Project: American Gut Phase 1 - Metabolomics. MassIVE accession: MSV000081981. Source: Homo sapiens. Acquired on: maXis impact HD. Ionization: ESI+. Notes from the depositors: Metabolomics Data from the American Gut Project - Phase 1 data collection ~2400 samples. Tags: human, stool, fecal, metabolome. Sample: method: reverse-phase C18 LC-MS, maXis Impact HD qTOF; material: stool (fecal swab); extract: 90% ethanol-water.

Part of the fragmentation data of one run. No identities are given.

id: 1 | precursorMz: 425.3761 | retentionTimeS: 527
mass/charge	Relative
81.0680	1063
87.0459	930
88.0466	997
93.0635	1163
95.0810	2093
107.0867	897
108.0862	731
109.0985	1030
111.0790	2824
123.1138	2425
135.1100	1163
137.1287	897
149.1305	1362
163.1405	1295
175.1286	731
189.1284	997
190.1701	1030
191.1781	2225
193.1558	2059
217.2081	1163
219.1743	1927
219.2153	831
225.1532	797
231.2136	3986
232.2111	930
243.2091	2126
251.1288	864
259.2439	2259
261.2188	797
271.2417	2558
283.2264	1096
285.2614	764
342.9977	864
407.3669	1495
423.3470	764
425.3785	9999
$$$$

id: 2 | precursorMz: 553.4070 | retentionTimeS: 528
mass/charge	Relative
87.0398	301
107.0825	335
117.0897	358
133.0851	324
141.1260	277
162.1267	289
175.1321	485
199.0802	335
228.2058	277
233.1793	301
238.9020	405
281.2993	405
296.2570	358
298.2647	277
313.2755	370
318.7933	462
327.2024	289
347.2811	381
352.6996	324
360.0403	439
382.3072	324
387.3141	301
475.4453	289
505.3083	301
509.5654	301
526.2844	358
534.9313	358
537.4323	428
549.3950	301
550.3585	312
550.6312	358
551.1957	462
551.2896	277
551.3617	925
551.5111	798
553.4089	9999
$$$$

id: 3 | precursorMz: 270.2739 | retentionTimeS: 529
mass/charge	Relative
83.0505	9999
190.0968	5126
211.1680	5896
224.1109	6921
245.0829	5383
$$$$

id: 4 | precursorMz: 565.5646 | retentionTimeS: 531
mass/charge	Relative
93.0661	519
96.0418	536
111.1089	402
139.0696	553
165.1649	519
183.1387	469
233.1703	1440
244.1698	452
263.2396	569
281.2910	1474
282.2784	4521
283.2764	1039
289.2846	586
299.2985	921
300.3087	419
308.3018	637
309.3203	603
310.2052	469
310.3096	4372
311.3114	1356
327.3369	2612
328.3451	670
347.2757	503
360.2988	486
429.3715	435
505.2687	486
516.3542	553
526.4771	419
547.5687	469
559.8754	536
562.3334	519
562.4766	804
562.5399	452
563.3254	854
563.3670	1658
565.5683	9999
$$$$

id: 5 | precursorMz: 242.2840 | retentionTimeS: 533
mass/charge	Relative
123.1110	325
171.0921	325
183.2035	340
184.2199	576
242.2852	9999
$$$$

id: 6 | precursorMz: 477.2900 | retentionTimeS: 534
mass/charge	Relative
87.0406	653
95.0844	392
98.9837	9999
107.0841	541
113.1300	373
139.1470	317
192.0513	429
220.1684	410
251.0484	727
253.0418	560
266.0983	336
267.1737	858
268.1735	560
270.1870	373
297.2114	485
299.0359	485
307.1165	448
308.1123	522
309.1008	504
345.2040	597
350.3380	373
363.1721	1045
365.1595	858
384.1798	392
420.2496	392
421.0666	392
422.2231	373
435.3572	840
439.2448	466
458.3693	448
460.3752	448
461.3966	765
475.2957	597
475.4045	578
475.4912	392
$$$$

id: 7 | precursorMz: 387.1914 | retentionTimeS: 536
mass/charge	Relative
91.0485	4000
110.1037	3167
142.9799	3501
149.0362	5000
156.0894	4000
173.1138	6167
223.0270	2834
252.9968	3334
261.1003	4501
303.0179	3836
317.7508	4501
340.3555	6501
341.1878	2667
347.1227	2667
371.2242	2834
371.2680	4000
385.1558	3836
385.2565	9999
385.3444	9170
$$$$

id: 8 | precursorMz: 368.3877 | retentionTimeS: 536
mass/charge	Relative
87.0403	733
92.0600	767
98.1019	933
114.0892	533
116.1052	767
130.0629	1367
144.1386	1300
161.1309	633
177.1600	900
256.2622	1466
266.9961	767
323.1921	733
325.3275	600
366.3756	1500
368.3898	9999
$$$$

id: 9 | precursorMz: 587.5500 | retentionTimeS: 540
mass/charge	Relative
87.0468	360
99.0675	411
117.0902	347
183.2009	411
185.1214	553
189.0685	411
197.1175	347
251.0447	399
293.2096	334
307.2159	386
334.2073	745
348.2569	578
352.2506	553
353.2581	347
355.3155	334
383.1672	321
423.1487	437
457.3341	360
460.3348	321
496.3395	309
518.5085	399
527.3732	309
548.5305	514
550.5180	771
566.5461	424
568.5308	617
569.5480	604
573.3511	411
584.9458	399
585.4310	681
585.4703	501
585.5607	463
586.0454	643
587.5494	9999
$$$$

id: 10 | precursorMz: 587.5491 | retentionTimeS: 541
mass/charge	Relative
78.9365	459
87.0429	786
109.0981	564
123.1173	485
140.0707	393
173.0928	380
175.1329	1180
176.1318	406
204.1540	432
225.1215	419
227.1974	655
228.2057	616
233.1737	446
235.1203	432
235.1537	695
243.1397	485
256.2147	629
264.2744	406
273.2107	419
285.3052	498
311.2856	393
330.2698	446
334.2401	970
352.2495	1455
447.4543	485
531.2483	616
548.5239	485
550.5156	708
566.5598	524
567.5671	446
568.5251	406
584.4041	419
585.4595	931
585.5637	498
585.9060	419
587.5530	9999
$$$$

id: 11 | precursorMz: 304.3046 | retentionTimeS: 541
mass/charge	Relative
80.0487	9999
300.1526	1991
$$$$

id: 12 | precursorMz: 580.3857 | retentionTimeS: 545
mass/charge	Relative
81.0310	2041
87.0413	1157
89.0544	1157
99.1140	1190
117.0914	1122
186.1248	2245
206.1356	2109
211.2176	1496
215.1531	1055
227.1953	5000
234.1755	1157
246.1787	1088
255.2290	1361
267.8596	1769
279.2166	1361
280.2653	2075
283.2804	1428
295.2212	1632
314.3061	1327
324.2869	1531
426.3016	1496
438.5274	1055
459.3516	1088
478.4154	1020
549.7599	1190
577.3966	2041
577.4669	4523
578.4244	1122
578.4945	1531
580.3877	9999
$$$$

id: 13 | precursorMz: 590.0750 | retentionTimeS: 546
mass/charge	Relative
81.0262	436
98.1050	491
170.1152	473
172.1390	709
175.1433	582
186.1228	691
198.9946	618
227.1964	436
230.1726	582
233.1808	527
246.9068	527
275.1161	509
288.0700	418
308.1057	436
310.3160	1817
325.2137	745
327.3402	545
334.2324	1055
335.2461	1600
348.2612	691
352.2546	1745
366.2669	436
418.9931	727
572.4741	527
573.5021	527
584.6490	454
586.5321	727
587.2992	527
587.3701	691
587.4548	709
587.5493	9999
587.6108	618
588.4705	454
588.5524	8437
$$$$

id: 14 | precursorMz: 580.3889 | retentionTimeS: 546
mass/charge	Relative
87.0414	1424
99.0821	890
101.0903	788
117.0867	1323
186.1219	2442
190.9069	967
215.1515	942
219.1242	738
227.1991	2951
228.1924	916
244.1634	2824
255.2301	687
267.1759	1603
273.1766	1043
282.2843	3027
283.2776	1450
284.7073	1247
309.3282	662
310.3126	1476
315.0768	738
324.2904	1553
339.2056	687
341.3081	687
351.2181	662
371.2462	712
378.3446	814
429.2826	865
458.3094	865
475.2942	916
508.2955	763
559.4781	788
577.4813	4631
577.9126	1450
578.3613	1018
578.4928	2417
580.3865	9999
$$$$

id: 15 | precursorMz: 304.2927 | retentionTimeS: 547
mass/charge	Relative
80.0481	9999
85.0990	2350
228.9405	2787
302.2302	1093
302.3105	2569
$$$$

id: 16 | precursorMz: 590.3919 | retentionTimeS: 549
mass/charge	Relative
97.0975	305
99.0783	305
117.0883	891
124.0072	513
139.1106	452
175.1339	940
201.0803	342
244.1575	403
261.1629	317
282.2163	439
299.0385	342
309.3235	378
310.3049	1452
334.2419	1721
348.2421	354
348.3456	452
352.2473	1514
353.2550	476
364.9711	317
397.2744	391
408.7698	366
471.4071	403
572.4965	439
587.4091	391
587.5479	9999
588.3773	305
588.4435	391
588.5545	4663
$$$$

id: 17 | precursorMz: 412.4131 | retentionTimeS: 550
mass/charge	Relative
83.0494	339
90.9758	393
119.0823	679
135.0822	500
141.1007	482
144.9653	589
177.0890	375
177.1242	571
179.0941	661
192.1810	339
205.1328	321
242.2874	428
339.2685	1232
339.8029	339
358.2397	375
369.3435	357
374.1890	375
395.3654	393
395.4177	428
397.3873	286
410.2521	411
410.4262	518
410.4664	1232
412.4155	9999
$$$$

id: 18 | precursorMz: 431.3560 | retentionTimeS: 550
mass/charge	Relative
98.9831	9999
113.1310	444
114.0992	485
123.1143	404
133.0997	586
147.0851	465
151.0760	1131
152.0767	606
158.1401	687
161.0652	465
165.0540	586
165.0900	1616
166.0948	848
167.0694	1293
171.0761	444
177.0916	545
180.8721	384
189.1269	424
191.1068	1474
192.1054	364
193.0847	586
221.1185	384
243.1771	465
267.1698	566
267.2057	525
270.3110	545
278.2975	465
283.2650	404
307.2032	444
368.0676	485
413.3442	666
414.3506	404
429.2473	646
429.2766	1697
429.3711	2060
431.3524	3496
$$$$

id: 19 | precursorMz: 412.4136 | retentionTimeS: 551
mass/charge	Relative
95.0833	572
135.0744	363
151.0741	488
152.1372	237
156.1368	237
177.1280	377
268.1464	377
339.2714	237
350.2459	293
394.3805	293
394.4116	265
395.4074	530
396.3890	335
409.9382	349
410.3571	600
410.4742	1758
412.4151	9999
$$$$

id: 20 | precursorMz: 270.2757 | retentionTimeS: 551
mass/charge	Relative
86.1011	1140
213.2060	1043
270.2762	9999
$$$$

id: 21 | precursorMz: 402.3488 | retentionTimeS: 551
mass/charge	Relative
89.0619	250
95.0462	243
97.0212	150
121.0612	129
124.0519	179
125.1335	264
136.0531	307
137.0571	1428
138.0650	657
159.0795	143
163.0675	293
177.0684	279
177.0894	1800
190.8809	143
191.1062	157
192.1048	157
233.1485	121
323.1893	129
344.3080	286
361.1195	179
369.7111	264
383.1830	243
388.3659	179
400.0944	164
400.1892	157
400.2318	121
402.3474	9999
$$$$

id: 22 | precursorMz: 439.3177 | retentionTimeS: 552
mass/charge	Relative
87.0414	516
98.9827	9999
100.9884	1484
109.1034	602
116.9906	989
133.0805	645
173.0187	1612
217.1997	925
228.2075	516
259.1606	602
270.3127	495
309.8214	602
361.2964	387
379.2042	409
380.2540	559
380.3875	409
436.1614	581
436.3979	387
437.2368	1440
439.3212	2086
$$$$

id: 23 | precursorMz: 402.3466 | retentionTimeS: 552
mass/charge	Relative
107.0301	297
121.0616	406
136.0497	1031
137.0597	2766
138.0668	1468
139.0777	406
150.0676	641
165.0864	406
177.0657	500
177.0894	2219
178.0956	406
181.1153	344
191.1079	500
223.1773	312
227.1932	312
320.2647	422
332.1142	469
334.2885	391
342.1513	344
355.0264	344
355.1971	469
387.3249	250
400.2783	562
400.3570	453
402.3479	9999
$$$$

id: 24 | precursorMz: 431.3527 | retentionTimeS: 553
mass/charge	Relative
80.9750	557
83.0879	356
97.1000	418
98.9832	9999
109.0975	325
116.9956	635
135.0850	511
137.0589	805
138.0625	418
151.0770	1548
161.0582	356
164.0794	480
165.0562	836
167.0674	3762
168.0723	712
175.0746	573
177.0906	573
180.0700	511
189.0937	867
191.0722	480
193.0803	402
203.1062	805
205.1265	387
217.1211	356
218.1273	418
221.1180	774
229.1558	433
231.1424	495
277.1711	402
284.0562	433
320.2465	449
382.3297	341
413.3464	1053
429.2811	1362
429.3734	619
431.3551	9486
$$$$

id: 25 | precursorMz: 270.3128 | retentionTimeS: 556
mass/charge	Relative
83.0480	8271
125.0933	8962
252.2017	9999
$$$$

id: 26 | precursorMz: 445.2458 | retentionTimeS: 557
mass/charge	Relative
78.0424	675
137.0611	836
139.0681	1222
149.0453	804
165.0898	1286
176.1155	707
181.9522	933
201.1286	643
203.1781	707
222.2262	547
225.0313	1383
229.1947	611
230.1909	1093
357.1921	547
385.3476	804
399.0323	771
399.2338	997
409.1989	547
415.2589	611
427.3496	804
435.2469	579
443.2998	5624
443.3316	9999
445.2394	8778
$$$$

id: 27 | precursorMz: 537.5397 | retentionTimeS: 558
mass/charge	Relative
80.9459	695
115.1117	695
175.1311	775
203.1286	615
216.9185	561
222.0423	668
227.2041	641
233.1673	749
254.2444	561
256.2715	535
278.9904	588
281.3034	1471
282.2055	508
282.2790	9999
283.2828	4118
284.2841	2032
285.0095	588
287.0066	802
299.0730	695
300.3107	1765
301.1408	802
354.1161	561
359.2708	508
363.1725	641
367.1158	508
403.1956	508
481.3489	641
491.2375	615
492.4307	989
511.3346	722
534.3248	695
534.5366	1042
535.1345	535
535.2621	856
535.3499	775
537.5468	4438
$$$$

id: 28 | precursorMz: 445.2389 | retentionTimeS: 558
mass/charge	Relative
85.0979	720
137.0579	525
165.0877	389
167.9373	467
171.0993	622
173.0551	467
262.2527	350
263.1922	370
265.2144	603
348.8360	447
357.1965	525
375.1264	584
399.2336	1343
430.0818	486
438.1449	311
443.3292	3442
445.2387	9999
$$$$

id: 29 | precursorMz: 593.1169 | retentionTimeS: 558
mass/charge	Relative
81.0688	1114
87.0418	3095
115.0757	1393
117.0899	9999
118.0946	1177
133.0871	1238
146.1112	1146
166.1298	1332
175.1287	2693
186.1257	4055
215.1413	4179
233.1727	5292
234.1749	2756
244.1571	1703
255.1633	1455
262.1960	1733
273.6991	1703
303.2209	1640
310.3145	3994
311.3106	1393
313.1949	1858
315.2831	1177
334.2443	2322
349.2727	1146
351.3246	1269
352.2114	1795
352.2470	4148
353.2599	3003
407.2941	1610
519.0145	1083
572.4650	1238
576.5717	1238
590.4084	1207
590.4886	3715
591.3784	1765
591.4924	3901
$$$$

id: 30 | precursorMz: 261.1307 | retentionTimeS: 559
mass/charge	Relative
98.0338	931
261.1303	9999
$$$$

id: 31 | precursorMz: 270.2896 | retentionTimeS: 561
mass/charge	Relative
123.0798	9332
199.1105	9999
$$$$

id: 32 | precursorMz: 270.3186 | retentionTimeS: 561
mass/charge	Relative
137.1366	5758
156.0146	8787
166.1759	9999
201.0181	5758
230.1326	7880
250.1965	8787
$$$$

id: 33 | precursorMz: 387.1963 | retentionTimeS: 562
mass/charge	Relative
80.9478	1149
133.0823	1118
149.1273	839
163.1131	1583
205.1926	559
274.0761	776
274.7076	497
322.3272	870
328.3103	776
329.8217	652
339.3476	1056
340.3489	1056
341.1931	2174
371.2469	590
385.2522	3540
385.3495	2763
387.1992	9999
$$$$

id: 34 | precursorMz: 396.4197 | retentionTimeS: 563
mass/charge	Relative
87.0439	609
109.0588	745
136.1067	542
137.0232	406
150.1010	745
162.1320	519
171.0698	700
172.1655	564
178.1635	1016
200.1902	451
201.2047	609
218.8071	767
256.2591	564
270.2793	474
273.9442	519
284.3037	542
363.2130	496
394.2000	361
396.4213	9999
$$$$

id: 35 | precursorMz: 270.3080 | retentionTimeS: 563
mass/charge	Relative
81.0002	7499
81.0697	8749
147.1133	9999
$$$$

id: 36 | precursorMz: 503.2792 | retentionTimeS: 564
mass/charge	Relative
118.0801	386
270.2387	482
278.1225	386
283.2028	405
311.2870	386
357.1895	598
385.2591	328
399.1659	386
413.2038	560
425.3065	560
457.2756	2065
458.3662	405
500.3660	348
500.9325	309
501.2990	348
501.3405	1197
501.7664	560
503.2819	9999
$$$$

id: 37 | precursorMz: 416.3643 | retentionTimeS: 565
mass/charge	Relative
81.0669	302
97.0992	368
119.0858	407
123.0789	460
134.1099	289
135.0767	302
147.0645	302
149.0903	250
150.0674	1235
151.0742	7016
152.0784	657
163.0710	447
177.0882	788
191.1089	1839
192.1063	565
192.8985	328
205.1259	670
235.1255	223
237.1246	289
275.2022	473
279.9009	434
314.2536	604
337.3347	578
372.8000	302
379.2015	644
414.2863	223
414.3737	302
416.3653	9999
$$$$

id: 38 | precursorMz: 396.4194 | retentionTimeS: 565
mass/charge	Relative
147.0806	267
165.0900	229
182.0959	369
228.2284	280
251.2698	382
275.1114	293
284.2910	293
290.0180	293
352.9851	242
353.2287	305
393.2204	344
394.2141	356
394.2737	242
396.4205	9999
$$$$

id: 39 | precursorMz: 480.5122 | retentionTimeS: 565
mass/charge	Relative
93.0688	529
98.9799	635
100.9850	353
129.8969	2063
168.0742	423
177.1094	459
225.1173	300
228.2325	282
250.1570	564
280.2670	353
282.2832	406
364.0898	388
368.2600	317
404.2135	353
431.2896	335
433.3484	282
437.3593	600
439.3197	353
465.3679	441
466.3862	353
480.5164	9999
$$$$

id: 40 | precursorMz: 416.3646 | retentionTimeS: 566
mass/charge	Relative
123.0807	232
150.0668	852
151.0746	6142
152.0782	817
153.0834	250
163.1110	228
164.0799	383
177.0859	705
191.1098	1089
205.1250	245
416.3649	9999
$$$$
